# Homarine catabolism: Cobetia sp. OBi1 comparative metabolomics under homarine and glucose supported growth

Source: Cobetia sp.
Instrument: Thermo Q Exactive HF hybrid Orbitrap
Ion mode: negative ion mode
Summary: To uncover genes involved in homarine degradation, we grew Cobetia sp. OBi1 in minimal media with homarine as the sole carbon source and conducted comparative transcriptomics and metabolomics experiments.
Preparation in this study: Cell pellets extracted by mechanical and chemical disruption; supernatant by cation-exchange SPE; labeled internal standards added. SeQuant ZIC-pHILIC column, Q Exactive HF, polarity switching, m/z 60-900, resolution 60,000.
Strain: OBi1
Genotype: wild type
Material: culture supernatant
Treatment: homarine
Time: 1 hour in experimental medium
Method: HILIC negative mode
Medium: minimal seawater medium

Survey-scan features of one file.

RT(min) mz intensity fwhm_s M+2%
17.71 184.063 9.8e4 31 -
17.71 174.067 9.5e4 12 -
17.71 134.072 9.3e4 27 -
17.71 93.019 9.2e4 15 -
17.71 133.059 8.3e4 10 -
17.71 61.026 8.0e4 10 -
17.71 165.041 7.4e4 12 -
17.71 178.062 7.3e4 12 -
17.71 161.083 6.6e4 9 -
17.71 123.916 4.0e4 7 -
17.72 141.001 3.3e5 136 -
17.72 157.011 1.6e5 20 -
17.72 61.009 1.6e5 37 -
17.72 182.490 1.1e5 16 -
17.72 68.024 8.8e4 11 -
17.72 128.035 8.6e4 76 -
17.72 112.039 8.3e4 24 -
17.72 205.986 7.2e4 10 -
17.72 88.039 5.8e4 8 -
17.74 61.017 1.9e5 21 -
17.74 244.976 1.2e5 12 -
17.74 71.013 7.9e4 33 -
17.74 115.003 6.1e4 9 -
17.75 147.031 7.5e4 16 -
17.75 84.027 6.1e4 10 -
17.75 322.920 5.5e4 9 -
17.77 205.491 1.2e5 12 -
17.77 154.947 8.6e4 69 -
17.78 61.027 8.7e4 11 -
17.78 144.975 8.5e4 4 -
17.78 124.008 6.1e4 11 -
17.78 174.974 6.1e4 5 -
17.78 123.985 4.7e4 8 -
17.81 82.960 7.9e4 36 -
17.83 95.979 2.2e5 217 -
17.84 212.017 9.5e4 6 -
17.86 122.035 3.9e5 5 -
17.86 198.078 1.8e5 12 -
17.86 280.906 9.3e4 15 -
17.86 110.043 7.4e4 9 -
17.88 152.046 1.2e5 31 -
17.88 227.117 1.0e5 39 -
17.88 113.024 4.1e4 6 -
17.89 136.948 7.4e4 9 -
17.89 304.921 6.3e4 11 -
17.91 115.039 2.0e5 121 -
17.92 123.918 5.1e4 10 -
17.94 61.036 9.1e4 22 -
17.94 154.947 7.9e4 10 -
17.94 99.008 5.9e4 29 -
17.95 160.051 1.5e5 6 -
17.95 116.024 1.3e5 6 -
17.95 190.073 1.3e5 6 -
17.95 174.974 8.0e4 36 -
17.95 152.035 8.0e4 109 -
17.95 191.975 7.0e4 7 -
17.97 102.055 9.5e4 38 -
17.97 237.125 7.5e4 10 -
17.97 170.028 5.4e4 22 -
18.01 122.024 2.9e5 244 -
18.01 142.962 6.1e4 11 -
18.01 322.919 5.8e4 15 -
18.01 293.177 5.4e4 7 -
18.05 173.977 6.4e4 21 -
18.06 111.055 4.3e5 4 -
18.06 108.019 4.3e5 6 -
18.06 124.051 4.1e5 4 -
18.06 90.009 3.3e5 8 -
18.06 138.067 2.9e5 7 -
18.06 125.035 2.8e5 4 -
18.06 111.019 2.7e5 5 -
18.06 161.046 2.5e5 7 -
18.06 144.056 2.3e5 9 -
18.06 146.072 1.8e5 13 -
18.06 173.083 1.7e5 16 -
18.06 185.083 1.4e5 11 -
18.06 178.062 1.3e5 17 -
18.06 160.062 1.2e5 18 -
18.06 120.019 1.1e5 7 -
18.06 100.003 1.1e5 72 -
18.06 71.013 9.6e4 8 -
18.06 328.926 9.1e4 16 -
18.06 101.035 9.0e4 15 -
18.06 110.024 8.6e4 23 -
18.06 112.985 7.0e4 36 -
18.06 166.957 5.9e4 5 -
18.08 219.175 7.9e4 23 -
18.11 61.009 1.2e5 9 -
18.11 154.959 6.8e4 11 -
18.14 325.185 1.0e5 42 -
18.14 61.017 8.7e4 17 -
18.14 338.896 5.5e4 13 -
18.16 162.960 9.1e4 39 -
18.16 108.039 8.6e4 28 -
18.17 214.934 8.8e4 40 -
18.17 235.122 5.7e4 18 -
18.20 210.079 6.2e4 11 -
18.22 101.035 6.7e4 8 -
18.22 151.051 6.2e4 14 -
18.23 154.947 8.9e4 61 -
18.23 157.086 7.1e4 14 -
18.23 227.202 6.2e4 6 -
18.23 185.010 5.5e4 21 -
18.23 166.957 4.6e4 5 -
18.27 94.004 9.3e4 11 -
18.27 137.046 6.4e4 12 -
18.27 117.928 5.9e4 9 -
18.28 157.011 1.3e5 17 -
18.28 61.009 1.3e5 19 -
18.28 61.027 7.0e4 20 -
18.28 102.019 6.6e4 11 -
18.30 297.154 2.0e5 8 -
18.30 284.268 1.1e5 23 -
18.30 322.919 6.6e4 16 -
18.30 224.039 5.4e4 9 -
18.31 328.926 6.3e4 7 -
18.33 191.975 6.3e4 10 -
18.33 304.921 5.3e4 6 -
18.35 185.083 9.6e4 25 -
18.35 61.036 8.4e4 7 -
18.36 107.024 3.9e5 24 -
18.36 140.046 1.5e5 58 -
18.36 250.948 7.2e4 7 -
18.36 135.030 6.8e4 9 -
18.36 124.009 6.5e4 7 -
18.36 141.030 6.3e4 10 -
18.36 293.177 5.8e4 12 -
18.36 135.067 5.5e4 7 -
18.36 73.016 5.1e4 12 -
18.38 191.094 8.9e4 24 -
18.38 61.027 8.4e4 22 -
18.38 162.078 5.3e4 9 -
18.39 109.941 2.1e5 102 -
18.39 96.056 1.3e5 42 -
18.39 186.933 9.5e4 96 -
18.41 157.051 3.4e5 23 -
18.41 130.040 3.2e5 29 -
18.41 228.089 8.3e4 22 -
18.41 142.040 6.9e4 13 -
18.42 216.089 1.4e5 22 -
18.42 61.017 1.3e5 24 -
18.42 133.040 1.3e5 27 -
18.42 117.091 4.5e4 4 -
18.44 192.972 6.8e4 6 -
18.45 134.960 4.7e4 14 -
18.47 98.024 3.4e5 58 -
18.47 110.035 3.1e5 8 -
18.47 175.062 3.0e5 29 -
18.47 71.013 5.5e4 12 -
18.48 108.019 3.1e5 6 -
18.48 61.115 2.9e5 17 -
18.48 150.030 1.1e5 40 -
18.48 123.019 1.1e5 20 -
18.48 184.063 1.0e5 32 -
18.48 143.071 8.5e4 6 -
18.48 146.055 6.3e4 14 -
18.48 211.074 5.6e4 7 -
18.50 61.002 1.5e5 16 -
18.50 99.008 6.5e4 14 -
18.50 157.086 4.8e4 9 -
18.50 103.039 4.5e4 7 -
18.52 138.067 3.0e5 9 -
18.52 149.046 3.0e5 10 -
18.52 93.008 2.8e5 8 -
18.52 152.046 1.8e5 8 -
18.52 191.057 1.4e5 6 -
18.52 198.079 1.3e5 22 -
18.52 210.079 1.1e5 10 -
18.52 132.020 1.0e5 10 -
18.52 164.082 9.8e4 40 -
18.52 161.083 9.7e4 25 -
18.52 112.039 9.1e4 22 -
18.53 227.116 1.0e5 64 -
18.53 136.948 8.2e4 43 -
18.53 304.921 6.7e4 12 -
18.53 82.960 6.7e4 8 -
18.55 184.938 1.9e5 118 -
18.55 93.045 5.3e4 10 -
18.56 89.013 1.1e5 20 -
18.56 191.975 5.3e4 7 -
18.58 200.997 1.1e5 46 -
18.58 144.975 6.2e4 24 -
18.58 124.011 4.7e4 8 -
18.59 179.057 1.1e5 27 -
18.59 228.051 4.3e4 8 -
18.61 85.040 6.2e4 8 -
18.62 162.960 1.0e5 42 -
18.64 250.948 9.8e4 10 -
18.64 135.036 7.0e4 15 -
18.64 170.028 6.5e4 14 -
18.64 117.091 5.1e4 13 -
18.66 185.011 5.5e4 7 -
18.67 108.019 3.5e5 7 -
18.67 76.987 2.1e5 8 -
18.67 84.019 1.5e5 21 -
18.67 96.008 1.5e5 36 -
18.67 212.876 1.3e5 46 -
18.67 138.030 1.3e5 17 -
18.67 98.035 1.1e5 25 -
18.67 108.039 9.1e4 25 -
18.67 160.062 8.9e4 18 -
18.67 322.919 6.7e4 5 -
18.67 122.967 6.1e4 25 -
18.69 146.024 8.5e4 55 -
18.70 133.051 3.4e5 7 -
18.70 160.051 2.7e5 6 -
18.70 147.067 2.7e5 6 -
18.70 119.024 1.8e5 5 -
18.70 146.035 1.7e5 9 -
18.70 133.040 1.6e5 12 -
18.70 198.078 1.5e5 6 -
18.70 135.056 1.2e5 20 -
18.70 174.067 1.2e5 9 -
18.70 228.089 1.2e5 5 -
18.70 151.051 1.2e5 5 -
18.70 108.056 1.1e5 7 -
18.70 120.019 1.1e5 20 -
18.70 216.089 1.1e5 17 -
18.70 89.013 1.1e5 6 -
18.70 165.078 1.0e5 10 -
18.70 119.061 9.9e4 10 -
18.70 133.059 9.0e4 54 -
18.70 183.067 8.3e4 10 -
18.70 110.024 8.2e4 15 -
18.70 176.083 8.1e4 9 -
18.70 185.083 8.1e4 13 -
18.70 212.018 7.8e4 7 -
18.70 200.094 7.2e4 9 -
18.70 196.062 7.1e4 10 -
18.70 210.079 6.8e4 23 -
18.70 159.030 6.6e4 12 -
18.70 229.085 5.8e4 8 -
18.72 121.051 4.1e5 14 -
18.72 130.040 3.9e5 13 -
18.72 171.067 3.7e5 7 -
18.72 107.024 3.6e5 7 -
18.72 175.062 3.5e5 7 -
18.72 65.997 3.2e5 12 -
18.72 159.067 3.1e5 13 -
18.72 149.046 2.6e5 7 -
18.72 186.078 2.6e5 7 -
18.72 121.040 2.4e5 7 -
18.72 90.009 2.4e5 14 -
18.72 125.035 2.3e5 7 -
18.72 177.078 2.2e5 6 -
18.72 138.067 2.2e5 6 -
18.72 69.008 2.1e5 17 -
18.72 187.062 1.9e5 7 -
18.72 94.004 1.4e5 16 -
18.72 134.072 1.1e5 13 -
18.72 225.090 8.9e4 19 -
18.72 178.062 8.3e4 10 -
18.72 161.083 7.5e4 13 -
18.72 338.897 7.0e4 9 -
18.75 206.163 1.0e5 43 -
18.75 82.960 8.1e4 14 -
18.75 61.027 7.3e4 10 -
18.75 284.268 7.1e4 12 -
18.75 293.177 5.2e4 18 -
18.75 123.921 4.6e4 7 -
18.76 157.011 1.1e5 20 -
18.76 194.906 5.2e4 7 -
18.78 71.013 7.3e4 13 -
18.78 297.154 5.1e4 11 -
18.80 176.046 5.3e4 9 -
18.81 157.086 5.7e4 16 -
18.83 115.003 5.0e4 10 -
18.86 228.051 6.9e4 7 -
18.86 284.268 6.5e4 24 -
18.89 174.974 7.2e4 28 -
18.90 61.027 7.1e4 10 -
18.92 192.972 6.4e4 11 -
18.94 157.011 1.5e5 11 -
18.94 193.073 7.2e4 5 -
18.94 219.175 6.6e4 12 -
18.95 113.024 7.0e4 19 -
18.97 227.119 7.7e4 6 -
18.97 135.035 5.7e4 14 -
18.98 159.011 7.9e4 102 -
18.98 227.202 7.6e4 11 -
18.98 194.906 6.3e4 7 -
19.00 134.072 7.1e4 10 -
19.00 143.071 6.8e4 26 -
19.00 154.062 6.5e4 6 -
19.00 293.176 5.9e4 9 -
19.03 142.962 6.9e4 8 -
19.04 240.946 4.5e4 10 -
19.06 121.051 3.0e5 24 -
19.06 216.089 1.2e5 7 -
19.06 102.019 8.1e4 21 -
19.06 138.030 7.4e4 5 -
19.06 201.078 6.9e4 7 -
19.06 228.051 6.1e4 19 -
19.06 151.051 5.2e4 9 -
19.07 61.027 9.2e4 10 -
19.09 61.009 8.2e4 6 -
19.09 136.948 6.2e4 17 -
19.09 156.939 4.6e4 9 -
19.11 250.948 7.0e4 39 -
19.12 61.004 9.1e4 16 -
19.12 82.960 6.5e4 15 -
19.12 115.003 3.9e4 4 -
19.14 192.972 6.8e4 43 -
19.14 143.071 6.4e4 27 -
19.14 406.903 5.9e4 7 -
19.14 259.074 4.7e4 7 -
19.15 157.011 1.3e5 7 -
19.15 61.026 9.4e4 25 -
19.20 122.035 4.1e5 5 -
19.20 108.019 3.5e5 7 -
19.20 125.035 2.2e5 6 -
19.20 161.046 1.9e5 7 -
19.20 76.003 1.4e5 26 -
19.20 137.046 1.1e5 7 -
19.20 238.095 8.5e4 37 -
19.20 98.035 7.4e4 26 -
19.20 85.040 5.6e4 7 -
19.20 73.016 5.0e4 12 -
19.21 227.113 6.8e4 9 -
19.21 170.028 5.4e4 19 -
19.23 61.001 3.8e5 110 -
19.23 134.072 1.2e5 29 -
19.23 328.926 8.4e4 63 -
19.23 325.185 8.0e4 84 -
19.23 84.027 5.6e4 7 -
19.23 203.058 4.6e4 9 -
19.23 122.967 4.3e4 6 -
19.25 198.023 5.8e4 21 -
19.26 61.036 7.6e4 40 -
19.28 122.035 3.5e5 4 -
19.28 322.919 7.8e4 8 -
19.28 101.035 6.7e4 46 -
19.28 204.089 6.2e4 9 -
19.29 214.934 1.2e5 22 -
19.31 222.915 1.0e5 107 -
19.31 184.063 7.1e4 14 -
19.31 174.974 6.5e4 10 -
19.31 304.921 6.3e4 25 -
19.31 205.073 3.8e4 8 -
19.32 257.948 4.5e4 7 -
19.34 157.011 1.2e5 15 -
19.34 161.083 7.6e4 18 -
19.34 179.057 7.4e4 17 -
19.34 185.083 7.2e4 24 -
19.34 338.896 6.6e4 33 -
19.34 293.177 6.4e4 23 -
19.35 154.062 7.1e4 12 -
19.35 191.094 6.6e4 10 -
19.37 154.959 4.6e4 7 -
19.39 61.001 1.7e5 11 -
19.39 146.024 8.3e4 37 -
19.39 93.017 4.7e4 5 -
19.40 142.962 5.6e4 12 -
19.42 165.078 8.4e4 8 -
19.42 144.975 7.4e4 37 -
19.42 164.082 6.6e4 5 -
19.42 194.906 4.8e4 10 -
19.43 61.115 2.6e5 39 -
19.43 61.026 8.3e4 29 -
19.43 123.919 4.7e4 11 -
19.45 91.021 2.2e5 146 -
19.45 123.987 4.9e4 7 -
19.46 61.009 1.6e5 11 -
19.46 203.093 6.1e4 16 -
19.48 157.086 4.9e4 8 -
19.51 107.024 4.2e5 11 -
19.51 108.019 3.1e5 5 -
19.51 157.051 3.1e5 20 -
19.51 65.997 2.9e5 10 -
19.51 189.078 2.7e5 24 -
19.51 90.009 2.7e5 4 -
19.51 173.047 2.0e5 7 -
19.51 69.008 1.7e5 8 -
19.51 178.062 1.4e5 7 -
19.51 193.073 1.2e5 33 -
19.51 201.078 1.2e5 24 -
19.51 160.062 1.1e5 7 -
19.51 188.058 1.1e5 14 -
19.51 151.051 1.0e5 20 -
19.51 120.019 9.7e4 31 -
19.51 200.094 8.6e4 17 -
19.51 137.046 7.7e4 18 -
19.51 176.083 7.4e4 15 -
19.51 183.067 7.0e4 7 -
19.51 103.039 6.4e4 41 -
19.52 272.925 1.3e5 136 -
19.52 280.906 1.2e5 52 -
19.56 162.078 4.7e4 7 -
19.57 338.896 7.6e4 26 -
19.59 115.003 5.5e4 27 -
19.59 82.960 4.6e4 16 -
19.60 141.966 5.3e4 11 -
19.62 225.089 7.3e4 21 -
19.63 157.087 6.8e4 15 -
19.63 171.102 5.7e4 15 -
19.63 127.039 4.9e4 7 -
19.65 284.268 1.0e5 23 -
19.65 107.037 7.8e4 4 -
19.65 228.089 7.2e4 6 -
19.65 142.040 6.0e4 13 -
